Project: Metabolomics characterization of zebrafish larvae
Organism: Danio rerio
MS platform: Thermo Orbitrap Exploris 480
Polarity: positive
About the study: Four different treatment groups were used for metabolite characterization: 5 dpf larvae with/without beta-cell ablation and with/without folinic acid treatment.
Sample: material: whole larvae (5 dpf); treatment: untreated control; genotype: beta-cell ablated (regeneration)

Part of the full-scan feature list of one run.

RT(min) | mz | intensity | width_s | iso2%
5.34 | 146.043 | 1.2e5 | 12 | -
5.34 | 236.098 | 9.6e4 | 15 | -
5.34 | 168.088 | 9.3e4 | 17 | -
5.36 | 89.731 | 2.7e5 | 21 | -
5.36 | 236.090 | 2.1e5 | 19 | -
5.36 | 628.383 | 1.5e5 | 5 | -
5.36 | 146.058 | 1.1e5 | 3 | -
5.36 | 650.395 | 8.0e4 | 28 | -
5.36 | 815.541 | 7.9e4 | 26 | -
5.36 | 591.191 | 6.8e4 | 11 | -
5.37 | 99.092 | 7.7e4 | 5 | -
5.38 | 672.910 | 7.1e4 | 9 | -
5.38 | 396.114 | 6.9e4 | 11 | -
5.39 | 263.142 | 3.1e5 | 19 | -
5.39 | 327.141 | 8.7e4 | 13 | -
5.39 | 247.111 | 7.1e4 | 17 | -
5.40 | 137.039 | 1.4e5 | 10 | -
5.40 | 92.398 | 6.8e4 | 8 | -
5.41 | 137.049 | 3.2e5 | 3 | -
5.41 | 78.287 | 9.8e4 | 10 | -
5.41 | 727.574 | 9.4e4 | 35 | -
5.41 | 752.558 | 8.4e4 | 30 | -
5.41 | 139.050 | 6.6e4 | 20 | -
5.42 | 237.075 | 4.6e5 | 27 | -
5.42 | 304.300 | 7.2e4 | 6 | -
5.42 | 791.624 | 6.5e4 | 5 | -
5.43 | 236.094 | 2.4e5 | 28 | -
5.43 | 716.523 | 1.7e5 | 22 | -
5.43 | 883.603 | 1.5e5 | 14 | -
5.43 | 137.053 | 1.3e5 | 11 | -
5.43 | 555.167 | 1.1e5 | 22 | -
5.43 | 372.116 | 7.8e4 | 14 | -
5.45 | 731.542 | 4.8e5 | 39 | -
5.45 | 858.596 | 2.1e5 | 56 | -
5.45 | 218.067 | 1.1e5 | 20 | -
5.45 | 534.188 | 7.5e4 | 23 | -
5.45 | 88.062 | 7.3e4 | 20 | -
5.45 | 541.334 | 6.9e4 | 19 | -
5.47 | 238.068 | 1.4e5 | 6 | -
5.47 | 260.161 | 1.3e5 | 13 | -
